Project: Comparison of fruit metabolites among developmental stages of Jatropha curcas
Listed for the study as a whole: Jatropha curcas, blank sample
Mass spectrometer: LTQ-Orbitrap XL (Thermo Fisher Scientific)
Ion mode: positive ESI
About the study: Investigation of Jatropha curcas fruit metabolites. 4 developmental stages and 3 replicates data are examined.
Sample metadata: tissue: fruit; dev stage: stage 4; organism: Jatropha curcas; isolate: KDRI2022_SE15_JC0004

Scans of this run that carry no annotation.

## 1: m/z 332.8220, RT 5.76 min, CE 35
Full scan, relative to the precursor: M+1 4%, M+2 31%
m/z|Abundance
204.895|999
260.821|397

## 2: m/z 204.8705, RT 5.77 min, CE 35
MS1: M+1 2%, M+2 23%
m/z|Abundance
94.931|165
160.906|999

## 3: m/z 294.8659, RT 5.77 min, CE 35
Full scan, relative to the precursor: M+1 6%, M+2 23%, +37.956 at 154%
m/z|Abundance
166.932|466
204.868|999

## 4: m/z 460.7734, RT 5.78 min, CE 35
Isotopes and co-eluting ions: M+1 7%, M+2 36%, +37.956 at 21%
m/z|Abundance
332.783|750
370.790|999

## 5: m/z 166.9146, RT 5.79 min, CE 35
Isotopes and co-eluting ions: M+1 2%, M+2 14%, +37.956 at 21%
m/z|Abundance
94.929|999

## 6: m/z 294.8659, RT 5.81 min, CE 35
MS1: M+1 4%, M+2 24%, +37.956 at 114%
m/z|Abundance
167.036|468
204.882|999

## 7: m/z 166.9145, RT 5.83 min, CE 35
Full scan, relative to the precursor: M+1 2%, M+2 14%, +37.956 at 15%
m/z|Abundance
94.925|999

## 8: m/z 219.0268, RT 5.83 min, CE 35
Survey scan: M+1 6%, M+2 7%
m/z|Abundance
88.095|79
91.039|81
95.127|105
107.065|134
117.097|57
119.142|55
121.068|746
130.027|333
137.002|364
140.927|192
149.100|432
157.135|92
163.185|384
171.147|47
173.105|320
177.211|229
189.156|86
191.038|509
198.866|46
201.139|999
202.064|92
203.257|317
204.209|78

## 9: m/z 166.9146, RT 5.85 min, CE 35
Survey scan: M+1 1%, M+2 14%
m/z|Abundance
94.940|999
116.054|45

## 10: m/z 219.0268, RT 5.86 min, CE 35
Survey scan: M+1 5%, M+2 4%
m/z|Abundance
84.036|120
91.001|56
109.139|103
111.141|76
115.872|90
121.164|405
125.039|96
135.120|480
137.169|237
140.820|181
145.173|47
146.999|91
149.120|335
151.183|203
157.015|70
161.194|65
163.154|456
165.186|63
172.081|46
173.093|105
175.956|53
177.089|340
177.926|42
187.134|46
189.105|63
191.048|316
200.240|132
201.140|999

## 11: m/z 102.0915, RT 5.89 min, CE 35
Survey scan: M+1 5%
m/z|Abundance
58.063|75
61.092|75
85.879|502
86.947|999

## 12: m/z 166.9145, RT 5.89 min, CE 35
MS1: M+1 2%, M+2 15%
m/z|Abundance
94.907|999

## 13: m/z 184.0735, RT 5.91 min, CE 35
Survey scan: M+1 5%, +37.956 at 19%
m/z|Abundance
60.056|109
71.041|43
86.051|999
124.978|396
166.062|46
166.999|205
167.994|49

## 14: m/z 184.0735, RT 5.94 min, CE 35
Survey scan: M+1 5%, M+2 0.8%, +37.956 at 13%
m/z|Abundance
60.069|135
71.091|47
86.105|999
87.072|61
125.025|362

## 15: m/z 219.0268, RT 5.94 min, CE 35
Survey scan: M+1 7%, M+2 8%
m/z|Abundance
90.049|86
100.924|51
112.046|76
120.036|52
121.133|153
122.006|153
128.161|95
130.146|999
132.131|46
142.082|90
145.142|47
147.169|48
156.100|420
159.160|214
171.994|127
173.085|109
174.106|602
175.785|119
177.842|61
181.976|69
183.219|100
184.035|150
192.209|134
200.041|726
201.118|859
202.229|728

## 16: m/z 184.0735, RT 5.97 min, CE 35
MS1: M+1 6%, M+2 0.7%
m/z|Abundance
60.068|122
86.077|999
124.997|411
166.054|54

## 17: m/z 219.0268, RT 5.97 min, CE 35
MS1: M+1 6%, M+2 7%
m/z|Abundance
95.122|50
123.051|60
130.168|999
143.063|95
149.100|342
163.006|141
172.947|47
183.140|103
191.148|48
200.034|65
201.235|218
204.171|41

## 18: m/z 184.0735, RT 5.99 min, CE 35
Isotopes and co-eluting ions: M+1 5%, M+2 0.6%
m/z|Abundance
60.064|129
71.015|44
86.068|999
87.093|55
124.978|383
165.029|54
166.080|47

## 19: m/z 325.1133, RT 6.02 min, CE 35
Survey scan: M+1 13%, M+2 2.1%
m/z|Abundance
97.109|49
109.083|53
127.079|189
144.982|485
162.897|999
270.329|47
270.975|383
288.080|55
288.931|357

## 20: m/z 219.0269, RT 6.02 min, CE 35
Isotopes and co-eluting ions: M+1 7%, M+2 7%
m/z|Abundance
72.100|50
103.126|77
112.924|52
128.021|51
131.153|122
132.080|140
141.056|164
147.072|133
155.024|60
159.037|94
159.958|116
170.208|48
172.043|244
173.218|141
174.118|452
175.098|53
177.134|51
178.060|56
182.209|94
182.947|94
184.087|156
190.037|86
192.242|40
200.099|907
201.110|999
202.132|263
208.763|95

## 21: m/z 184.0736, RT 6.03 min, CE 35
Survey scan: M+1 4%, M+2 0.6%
m/z|Abundance
60.063|123
86.084|999
124.972|347
166.045|42

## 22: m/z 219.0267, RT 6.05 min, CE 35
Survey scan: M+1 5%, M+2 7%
m/z|Abundance
84.101|151
111.934|59
113.140|144
119.079|57
129.128|111
130.072|730
131.124|91
132.123|80
140.885|85
147.141|113
150.170|61
156.097|297
159.023|146
173.141|137
174.167|582
180.912|71
183.232|57
184.224|84
190.128|45
191.157|120
200.079|517
201.133|999
202.080|520
209.013|91

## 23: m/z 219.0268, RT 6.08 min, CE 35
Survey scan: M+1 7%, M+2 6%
m/z|Abundance
84.060|548
89.994|72
130.133|999
131.075|95
145.092|46
147.119|43
156.126|146
159.153|79
172.076|55
174.035|266
190.104|41
199.128|48
200.203|227
201.168|606
202.202|144
209.205|59

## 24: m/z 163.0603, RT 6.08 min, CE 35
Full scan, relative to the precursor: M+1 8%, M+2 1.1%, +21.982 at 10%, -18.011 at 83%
m/z|Abundance
80.986|48
89.083|132
97.080|51
101.040|57
107.132|523
117.055|682
121.079|126
126.950|91
135.056|273
144.966|999

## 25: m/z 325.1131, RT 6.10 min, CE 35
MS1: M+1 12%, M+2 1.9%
m/z|Abundance
97.109|58
109.002|41
127.066|206
144.959|463
162.909|999
253.089|55
258.834|57
270.910|481
288.034|102
288.920|663
306.998|83

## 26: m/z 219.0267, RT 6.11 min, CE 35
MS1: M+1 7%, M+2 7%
m/z|Abundance
84.086|378
90.113|96
130.122|999
156.163|145
174.196|260
183.164|49
200.211|54
202.109|68
208.916|69

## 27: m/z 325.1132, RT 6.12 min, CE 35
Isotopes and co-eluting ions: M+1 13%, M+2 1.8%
m/z|Abundance
127.018|160
145.023|298
162.950|570
247.037|42
252.898|110
258.005|41
258.933|125
270.932|433
288.119|221
288.872|999
306.988|119

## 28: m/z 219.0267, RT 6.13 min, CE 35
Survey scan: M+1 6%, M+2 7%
m/z|Abundance
84.064|318
90.099|88
130.139|999
131.096|59
156.191|57
174.217|174
201.150|198
202.240|75

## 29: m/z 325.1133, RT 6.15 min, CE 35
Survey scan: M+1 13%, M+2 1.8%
m/z|Abundance
127.069|130
144.948|184
162.903|347
247.094|43
252.983|140
258.245|70
258.974|147
270.989|407
288.976|999
307.062|104

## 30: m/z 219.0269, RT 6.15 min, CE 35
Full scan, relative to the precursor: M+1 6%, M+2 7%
m/z|Abundance
84.088|286
130.117|999
156.157|99
174.079|176
183.096|82
184.026|41
200.106|63
201.190|202
202.181|44

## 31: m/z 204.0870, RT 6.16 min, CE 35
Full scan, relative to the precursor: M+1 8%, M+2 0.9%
m/z|Abundance
70.019|44
102.061|40
114.083|511
158.055|999
159.128|90

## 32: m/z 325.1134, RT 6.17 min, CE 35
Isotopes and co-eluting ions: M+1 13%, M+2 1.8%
m/z|Abundance
127.109|84
145.021|132
162.938|201
252.975|102
258.773|149
270.993|312
288.007|124
288.902|999
306.943|78

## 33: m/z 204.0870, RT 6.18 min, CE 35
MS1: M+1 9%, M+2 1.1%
m/z|Abundance
102.064|42
114.060|494
158.063|999
159.146|81

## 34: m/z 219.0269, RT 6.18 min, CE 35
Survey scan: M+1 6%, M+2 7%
m/z|Abundance
130.159|999
156.141|140
172.221|65
200.163|82
201.187|287
202.259|50

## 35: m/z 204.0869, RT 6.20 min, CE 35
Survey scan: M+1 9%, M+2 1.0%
m/z|Abundance
114.045|505
158.059|999
159.091|74

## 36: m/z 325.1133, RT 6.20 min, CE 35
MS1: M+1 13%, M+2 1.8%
m/z|Abundance
127.048|80
145.097|131
162.973|230
247.149|42
252.949|115
258.869|192
270.953|355
288.238|291
288.900|999
306.981|78

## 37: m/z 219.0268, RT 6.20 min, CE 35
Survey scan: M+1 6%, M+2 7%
m/z|Abundance
84.120|302
130.147|999
147.145|44
156.120|152
159.117|46
174.081|218
175.116|116
183.197|65
190.157|73
191.195|53
200.180|139
201.169|178
202.163|182

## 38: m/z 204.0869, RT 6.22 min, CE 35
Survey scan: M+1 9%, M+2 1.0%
m/z|Abundance
114.030|473
158.050|999
159.109|70

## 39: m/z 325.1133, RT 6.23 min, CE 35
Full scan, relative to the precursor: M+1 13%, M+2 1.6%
m/z|Abundance
127.017|85
144.961|145
162.938|230
247.115|43
252.920|115
258.764|188
270.930|364
288.193|221
288.850|999
306.876|94

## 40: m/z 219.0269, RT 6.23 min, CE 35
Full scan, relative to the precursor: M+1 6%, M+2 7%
m/z|Abundance
84.053|315
90.068|101
130.145|999
131.143|73
134.048|73
147.099|115
149.151|56
156.020|170
161.071|71
163.189|69
165.126|47
171.963|217
175.092|64
182.145|61
183.084|83
184.003|77
190.128|155
191.086|98
191.989|95
200.066|426
201.042|415
202.028|422
203.101|64

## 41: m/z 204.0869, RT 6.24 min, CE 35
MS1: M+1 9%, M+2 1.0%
m/z|Abundance
114.109|245
115.029|346
158.171|205
159.049|999

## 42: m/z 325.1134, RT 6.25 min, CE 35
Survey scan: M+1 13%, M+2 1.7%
m/z|Abundance
127.115|86
144.975|153
162.918|243
253.036|111
258.964|146
270.993|318
288.149|153
288.807|999
306.948|90

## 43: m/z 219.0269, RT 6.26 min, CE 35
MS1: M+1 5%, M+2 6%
m/z|Abundance
72.060|48
84.099|348
105.110|78
124.975|41
127.024|75
130.164|999
135.081|101
155.081|79
164.005|73
170.174|63
172.147|326
173.036|101
174.029|231
175.217|326
177.042|70
190.165|247
191.210|63
192.235|40
198.220|49
198.990|251
200.002|229
201.195|745
202.141|135
203.236|76
211.223|106

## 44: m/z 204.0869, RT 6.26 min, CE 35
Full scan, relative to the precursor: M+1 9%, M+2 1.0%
m/z|Abundance
114.014|208
115.129|353
158.163|189
159.072|999

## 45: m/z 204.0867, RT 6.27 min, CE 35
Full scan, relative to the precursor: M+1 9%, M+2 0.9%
m/z|Abundance
114.053|531
158.061|999
159.178|66

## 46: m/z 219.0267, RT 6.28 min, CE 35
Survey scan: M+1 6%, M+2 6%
m/z|Abundance
84.033|319
130.127|999
130.925|81
134.122|143
135.156|71
141.112|57
146.969|86
156.157|608
157.181|105
158.118|94
159.176|111
172.069|370
173.171|269
174.200|397
175.207|236
177.192|161
178.010|108
182.156|133
183.033|296
189.061|86
190.157|356
191.231|77
199.098|95
200.047|783
201.149|505
202.040|506
209.853|137
211.239|175

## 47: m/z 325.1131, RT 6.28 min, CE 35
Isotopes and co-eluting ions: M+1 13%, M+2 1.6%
m/z|Abundance
127.138|109
144.979|186
163.092|256
253.150|82
258.246|46
258.890|122
270.991|323
287.318|51
288.200|187
288.876|999
306.994|102

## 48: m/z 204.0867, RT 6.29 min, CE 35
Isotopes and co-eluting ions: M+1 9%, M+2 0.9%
m/z|Abundance
114.041|217
115.072|362
158.165|207
159.098|999

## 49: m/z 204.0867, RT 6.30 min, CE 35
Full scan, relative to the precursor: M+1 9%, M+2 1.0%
m/z|Abundance
70.039|42
114.045|500
158.025|999
159.100|82

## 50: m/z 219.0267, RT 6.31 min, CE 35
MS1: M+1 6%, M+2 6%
m/z|Abundance
90.085|141
121.155|118
129.158|172
130.093|532
130.847|146
135.168|187
138.141|132
144.916|110
147.139|351
148.149|121
154.189|127
156.131|881
157.141|151
159.112|243
163.134|123
172.116|774
173.098|469
174.158|569
176.914|891
182.125|130
184.044|543
190.083|752
191.233|238
199.023|583
200.164|998
201.082|723
202.094|999
210.259|141

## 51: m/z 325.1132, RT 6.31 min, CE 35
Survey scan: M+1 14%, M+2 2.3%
m/z|Abundance
127.001|113
144.927|192
163.030|280
253.074|94
258.186|41
258.875|113
271.070|239
288.767|999
307.012|123
